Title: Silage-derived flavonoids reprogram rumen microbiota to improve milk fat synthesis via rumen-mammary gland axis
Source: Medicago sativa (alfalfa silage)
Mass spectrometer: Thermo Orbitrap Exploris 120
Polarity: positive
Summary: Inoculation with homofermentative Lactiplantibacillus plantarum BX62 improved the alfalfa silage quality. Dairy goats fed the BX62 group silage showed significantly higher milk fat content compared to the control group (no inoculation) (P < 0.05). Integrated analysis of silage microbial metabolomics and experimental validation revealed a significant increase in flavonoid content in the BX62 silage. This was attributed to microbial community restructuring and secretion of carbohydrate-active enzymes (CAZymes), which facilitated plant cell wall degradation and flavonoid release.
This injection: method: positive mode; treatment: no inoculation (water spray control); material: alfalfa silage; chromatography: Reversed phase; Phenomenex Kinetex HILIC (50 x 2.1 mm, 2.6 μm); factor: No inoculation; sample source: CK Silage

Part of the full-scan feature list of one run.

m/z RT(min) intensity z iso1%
248.0767 0.52 5.8e6 - -
123.0335 0.52 5.1e6 - -
241.9982 0.52 4.0e6 - -
306.0826 0.52 3.9e6 1 23
115.5203 0.52 2.1e6 - -
370.1160 0.52 1.7e6 - -
146.5388 0.52 1.5e6 - -
219.0539 0.52 1.5e6 - -
484.1770 0.52 1.3e6 - -
86.5176 0.52 1.3e6 - -
72.0091 0.52 1.2e6 - -
534.1917 0.53 7.7e6 1 31
97.9913 0.53 5.9e6 - -
189.0071 0.53 4.8e6 - -
518.2142 0.53 4.1e6 1 51
85.5280 0.53 2.2e6 - -
488.1432 0.53 1.8e6 - -
519.1652 0.53 1.7e6 - -
354.0863 0.53 1.6e6 - -
245.0600 0.53 1.4e6 - -
294.0651 0.54 9.9e6 1 12
198.0074 0.54 8.3e6 - -
200.0595 0.54 1.5e6 - -
487.1395 0.55 5.1e6 - -
156.9807 0.55 4.0e6 - -
471.1620 0.55 3.0e6 1 39
88.1120 0.55 2.5e6 - -
226.0241 0.55 1.8e6 - -
217.0385 0.55 1.6e6 - -
76.0393 0.55 1.5e6 - -
279.1340 0.55 1.0e7 - -
79.0178 0.55 7.0e6 - -
98.9752 0.55 6.4e6 - -
189.0434 0.55 4.7e6 - -
166.0732 0.55 4.4e6 - -
120.0207 0.55 3.7e6 - -
89.5066 0.55 3.6e6 - -
99.5072 0.55 2.8e6 - -
181.0284 0.55 2.2e6 - -
179.1102 0.55 1.8e6 - -
83.5170 0.55 1.7e6 - -
247.0490 0.56 4.7e6 - -
148.0603 0.56 3.1e6 - -
94.5332 0.56 2.2e6 - -
200.0232 0.56 2.2e6 - -
192.0881 0.56 2.1e6 - -
158.9966 0.56 1.8e6 - -
457.1719 0.56 1.8e6 - -
108.5125 0.57 2.6e6 - -
111.0153 0.58 3.7e6 - -
213.9797 0.58 2.1e6 - -
134.0448 0.59 5.4e6 - -
226.1550 0.59 1.7e6 - -
130.0500 0.59 1.6e6 - -
90.5068 0.59 1.5e6 - -
127.0502 0.60 4.8e6 - -
221.0921 0.61 8.9e6 1 13
281.1496 0.61 8.9e6 1 15
289.1396 0.61 6.6e6 1 12
290.1707 0.61 1.8e6 - -
358.1973 0.61 1.6e6 - -
300.1554 0.62 8.2e6 1 17
342.1661 0.62 7.9e6 1 17
550.1637 0.62 7.0e6 1 28
203.0816 0.62 6.1e6 1 19
107.0490 0.62 5.7e6 - -
342.1406 0.62 5.7e6 - -
583.2444 0.62 5.3e6 1 30
227.1027 0.62 5.1e6 - -
238.1110 0.62 4.9e6 - -
268.1042 0.62 4.3e6 1 19
367.1976 0.62 4.0e6 - -
288.1918 0.62 3.9e6 - -
699.2708 0.62 3.2e6 - -
210.0988 0.62 3.2e6 - -
685.2815 0.62 3.1e6 - -
314.1235 0.62 3.1e6 - -
240.1091 0.62 3.0e6 - -
187.1443 0.62 2.8e6 - -
330.2025 0.62 2.4e6 - -
308.1007 0.62 2.1e6 - -
441.1873 0.62 2.1e6 - -
443.6629 0.62 2.0e6 2 57
413.1558 0.62 2.0e6 - -
683.2927 0.62 1.9e6 1 64
353.1347 0.62 1.9e6 - -
455.2509 0.62 1.9e6 - -
276.0663 0.62 1.8e6 - -
292.1279 0.62 1.8e6 - -
295.1291 0.62 1.7e6 - -
327.1661 0.62 1.7e6 - -
381.2136 0.62 1.7e6 - -
208.1330 0.62 1.5e6 - -
230.1518 0.62 1.5e6 - -
423.1442 0.62 1.4e6 - -
259.1288 0.62 1.4e6 - -
184.0606 0.62 1.4e6 - -
451.6513 0.62 1.4e6 - -
225.0983 0.62 1.3e6 - -
149.0597 0.62 9.6e6 1 12
206.0846 0.62 9.0e6 - -
146.1175 0.62 7.1e6 - -
167.0841 0.62 6.6e6 - -
441.2347 0.62 6.4e6 1 24
317.1345 0.62 6.3e6 1 14
267.1106 0.62 5.8e6 - -
265.0584 0.62 5.7e6 - -
95.0490 0.62 5.7e6 - -
429.2711 0.62 5.1e6 1 30
258.0738 0.62 4.9e6 1 15
328.1391 0.62 4.7e6 - -
443.2869 0.62 4.6e6 1 18
307.1686 0.62 4.5e6 - -
79.0541 0.62 4.0e6 - -
70.0652 0.62 3.8e6 - -
357.2135 0.62 3.7e6 - -
249.0853 0.62 3.4e6 - -
77.0387 0.62 2.9e6 - -
567.2669 0.62 2.7e6 1 51
364.1634 0.62 2.6e6 - -
385.0847 0.62 2.5e6 - -
360.2018 0.62 2.5e6 - -
216.1362 0.62 2.4e6 - -
185.0598 0.62 2.3e6 - -
348.1909 0.62 2.3e6 - -
244.0402 0.62 2.3e6 - -
489.2344 0.62 2.2e6 - -
287.1750 0.62 2.2e6 - -
281.1138 0.62 2.0e6 - -
459.0905 0.62 2.0e6 - -
300.1919 0.62 2.0e6 - -
344.1819 0.62 2.0e6 - -
275.0432 0.62 1.9e6 - -
346.1972 0.62 1.9e6 - -
418.1650 0.62 1.9e6 - -
123.0938 0.62 1.8e6 - -
202.1440 0.62 1.8e6 - -
234.0985 0.62 1.7e6 - -
219.0763 0.62 1.7e6 - -
228.0668 0.62 1.7e6 - -
287.1241 0.62 1.7e6 - -
322.1502 0.62 1.7e6 - -
421.1342 0.62 1.6e6 - -
209.1287 0.62 1.6e6 - -
347.1811 0.62 1.5e6 - -
254.0422 0.62 1.5e6 - -
118.0652 0.62 1.5e6 - -
443.1166 0.62 1.4e6 - -
303.1662 0.62 1.4e6 - -
324.1554 0.62 1.3e6 - -
217.1544 0.63 4.1e6 - -
254.1390 0.63 3.9e6 - -
316.2119 0.63 3.5e6 - -
178.1224 0.63 3.0e6 - -
323.1605 0.63 2.6e6 - -
272.1604 0.63 2.5e6 - -
210.1126 0.63 2.4e6 - -
314.2077 0.63 2.2e6 - -
180.0631 0.63 1.9e6 - -
210.0503 0.63 1.9e6 - -
196.0370 0.63 1.8e6 - -
357.2500 0.63 1.8e6 - -
269.1260 0.63 1.7e6 - -
332.2180 0.63 1.7e6 - -
350.1478 0.63 1.5e6 - -
398.1418 0.63 1.4e6 - -
121.0782 0.63 1.4e6 - -
209.0923 0.63 1.4e6 - -
194.1037 0.63 8.2e6 1 9
286.1763 0.63 4.6e6 - -
180.0880 0.63 3.9e6 - -
376.1867 0.63 2.8e6 1 27
282.1339 0.63 2.3e6 - -
243.1339 0.63 1.9e6 - -
246.0560 0.63 1.8e6 - -
318.1661 0.63 1.8e6 - -
276.0502 0.63 1.4e6 - -
280.1290 0.63 1.4e6 - -
223.1077 0.64 7.2e6 - -
280.0267 0.64 3.0e6 - -
230.0820 0.64 2.7e6 - -
191.0735 0.64 2.3e6 - -
306.1451 0.64 2.1e6 - -
302.2074 0.64 1.9e6 - -
175.0864 0.64 1.3e6 - -
356.1343 0.64 1.3e6 - -
298.1287 0.65 7.0e6 1 16
190.1630 0.65 2.2e6 - -
394.1977 0.65 2.0e6 - -
100.0756 0.65 5.8e6 - -
200.0917 0.65 2.2e6 - -
138.0553 0.65 1.8e6 - -
438.1910 0.65 1.6e6 - -
267.1339 0.66 2.9e6 - -
229.1186 0.66 6.2e6 1 10
134.0448 0.66 5.4e6 - -
216.1232 0.66 2.6e6 - -
342.1186 0.66 2.6e6 - -
251.1012 0.66 2.1e6 - -
224.1145 0.66 1.6e6 - -
184.0819 0.67 6.0e6 - -
98.9753 0.67 5.7e6 - -
97.9913 0.67 3.9e6 - -
189.0071 0.67 2.7e6 - -
203.1130 0.67 2.2e6 - -
457.1724 0.67 2.0e6 1 22
143.0554 0.67 1.3e6 - -
187.0367 0.67 1.3e6 - -
135.0840 0.68 2.6e6 - -
158.0466 0.68 2.2e6 - -
159.0329 0.68 3.9e6 - -
247.1115 0.68 2.0e6 - -
91.0359 0.68 1.5e6 - -
261.0737 0.69 9.8e6 1 10
344.2073 0.69 2.6e6 - -
388.1958 0.69 1.8e6 - -
198.0761 0.69 1.3e6 - -
223.1177 0.70 2.7e6 - -
216.0865 0.70 1.9e6 - -
89.1073 0.70 7.7e6 1 5
277.1051 0.70 4.8e6 - -
304.1506 0.70 3.7e6 - -
76.0393 0.70 1.4e6 - -
150.0495 0.70 1.3e6 - -
242.1002 0.71 4.8e6 1 9
229.1491 0.71 1.7e6 - -
332.1818 0.71 1.5e6 - -
170.0125 0.71 1.3e6 - -
263.1392 0.72 6.8e6 - -
217.0684 0.72 3.7e6 - -
222.1127 0.72 3.2e6 - -
200.0595 0.72 1.9e6 - -
293.1136 0.73 1.6e6 - -
265.1549 0.74 4.1e6 - -
281.0996 0.74 1.8e6 - -
115.5205 0.75 2.3e6 - -
171.0628 0.76 3.3e6 - -
281.1136 0.76 2.2e6 1 16
227.9956 0.76 1.9e6 - -
127.0285 0.76 1.4e6 - -
212.0232 0.76 1.4e6 - -
131.0704 0.76 2.8e6 - -
106.5151 0.76 1.8e6 - -
155.0315 0.77 2.7e6 - -
190.1074 0.77 2.1e6 - -
217.0385 0.77 1.9e6 - -
212.0894 0.77 1.4e6 - -
115.0390 0.78 4.8e6 - -
192.0692 0.78 3.8e6 - -
214.0509 0.78 2.7e6 - -
198.0528 0.78 1.6e6 - -
182.0788 0.79 7.4e6 1 8
114.0913 0.79 3.8e6 - -
142.0863 0.79 2.7e6 - -
101.0597 0.80 5.4e6 - -
250.0746 0.82 1.5e6 - -
456.2135 0.82 1.4e6 - -
245.1861 0.82 5.9e6 1 13
200.0919 0.83 2.9e6 1 11
307.0928 0.83 1.8e6 - -
149.0415 0.83 1.6e6 - -
80.0495 0.84 6.7e6 - -
256.0584 0.84 2.1e6 - -
79.0212 0.85 9.4e6 - -
261.1310 0.85 7.1e6 1 9
239.1490 0.85 3.2e6 1 11
199.0577 0.85 1.4e6 - -
422.1925 0.86 4.7e6 1 23
81.0335 0.86 4.1e6 - -
109.0284 0.86 3.9e6 - -
139.0729 0.86 3.1e6 - -
81.0698 0.86 2.3e6 - -
376.1870 0.87 8.5e6 1 20
205.1134 0.87 1.4e6 - -
261.1445 0.89 1.0e7 1 13
79.0212 0.89 9.8e6 - -
188.0793 0.89 5.8e6 1 11
205.1072 0.89 4.0e6 - -
102.0913 0.91 9.6e6 - -
243.0530 0.91 6.6e6 - -
112.0869 0.91 5.3e6 - -
85.0760 0.91 2.3e6 - -
87.0916 0.91 1.6e6 - -
229.1696 0.91 1.2e6 - -
121.0648 0.93 5.3e6 - -
251.1367 0.94 8.1e6 - -
252.1465 0.94 1.9e6 - -
159.0917 0.96 2.8e6 - -
112.0869 0.96 4.8e6 - -
207.1035 0.96 3.4e6 - -
188.0529 0.96 1.7e6 - -
231.1604 0.96 1.5e6 - -
188.0911 0.97 1.3e6 - -
303.0653 0.98 2.8e6 - -
249.0611 0.98 1.9e6 1 14
144.0808 0.99 4.6e6 - -
206.0947 0.99 4.1e6 - -
143.0727 0.99 2.1e6 - -
667.1968 1.00 1.3e6 1 43
463.1067 1.00 1.6e6 1 36
431.1698 1.01 1.8e6 - -
132.0807 1.01 1.6e6 - -
115.0545 1.01 1.3e6 - -
103.1229 1.02 9.3e6 - -
102.0913 1.02 9.3e6 - -
130.0649 1.02 3.0e6 - -
221.0920 1.02 2.8e6 - -
205.0807 1.02 1.3e6 - -
122.0964 1.02 4.0e6 - -
205.1097 1.02 3.9e6 - -
205.0871 1.02 3.6e6 - -
319.0377 1.02 3.2e6 - -
118.0650 1.02 1.7e6 - -
447.1341 1.02 1.3e6 1 36
295.1290 1.04 8.1e6 1 14
262.1188 1.04 1.8e6 - -
533.1770 1.06 4.0e6 1 29
295.1654 1.09 2.1e6 - -
351.0689 1.09 4.0e6 1 17
175.0053 1.10 2.9e6 - -
112.0869 1.11 4.9e6 - -
98.9753 1.11 3.6e6 - -
311.0763 1.11 2.2e6 1 17
216.0318 1.12 2.3e6 - -
218.1024 1.19 4.0e6 - -
235.0395 1.19 2.5e6 - -
72.0808 1.26 8.4e6 - -
70.0126 1.26 7.7e6 - -
200.9967 1.26 1.4e6 - -
72.0809 1.32 7.5e6 - -
109.0284 1.33 3.7e6 - -
115.0754 1.33 1.6e6 - -
229.1492 1.33 1.4e6 - -
70.0127 1.36 7.9e6 - -
212.0895 1.38 3.1e6 1 8
102.0913 1.47 8.1e6 - -
116.0706 1.47 8.0e6 - -
79.0212 1.48 9.4e6 - -
70.0127 1.48 7.3e6 - -
83.0855 1.48 5.2e6 1 7
104.0705 1.49 4.5e6 - -
72.0809 1.52 5.3e6 - -
102.0913 1.53 6.8e6 - -
79.0212 1.56 8.3e6 - -
79.0212 1.58 9.0e6 - -
70.0127 1.60 7.5e6 - -
141.0886 1.61 3.5e6 1 7
265.1549 1.61 4.5e6 - -
233.0474 1.61 2.6e6 - -
217.0749 1.61 1.4e6 1 11
79.0212 1.64 9.4e6 - -
116.0706 1.71 6.6e6 - -
86.0964 1.72 9.9e6 - -
79.0212 1.72 9.1e6 - -
79.0212 1.83 9.6e6 - -
86.0964 1.83 9.2e6 - -
70.0126 1.85 7.3e6 - -
81.5205 1.86 6.3e6 - -
79.0212 1.88 8.8e6 - -
86.0964 1.90 8.5e6 - -
72.0808 1.90 3.6e6 - -
116.0706 1.91 6.0e6 - -
145.0496 1.91 1.5e6 - -
102.0913 1.93 6.8e6 - -
157.9747 1.93 2.3e6 - -
192.9924 1.93 2.2e6 - -
132.9583 1.94 2.3e6 - -
79.0212 1.95 9.0e6 - -
79.0212 2.00 9.0e6 - -
86.0964 2.01 9.1e6 - -
86.0964 2.04 8.1e6 - -
102.0913 2.04 7.2e6 - -
163.0182 2.14 9.6e6 - -
86.0964 2.14 9.1e6 - -
70.0126 2.14 7.9e6 - -
199.0013 2.14 3.3e6 - -
173.9849 2.14 1.9e6 - -
153.9790 2.14 1.6e6 - -
121.0076 2.14 1.5e6 - -
145.0076 2.15 1.5e6 - -
205.0652 2.18 8.2e6 - -
81.5205 2.19 9.5e6 - -
144.0236 2.22 1.5e6 - -
186.0342 2.22 8.5e6 1 7
86.0963 2.23 8.3e6 - -
197.0008 2.23 6.4e6 - -
190.1074 2.23 3.7e6 - -
87.0916 2.23 1.3e6 - -
244.0979 2.25 7.7e6 1 9
205.0893 2.25 7.5e6 1 10
333.0171 2.26 2.3e6 - -
382.1081 2.26 1.4e6 1 18
122.0964 2.28 2.1e6 1 9
105.0698 2.28 1.6e6 - -
100.0756 2.30 2.4e6 - -
174.1488 2.30 1.6e6 1 11
321.1313 2.31 7.6e6 1 14
328.2235 2.33 1.9e6 1 16
288.1920 2.33 1.5e6 1 16
247.1078 2.34 7.6e6 1 14
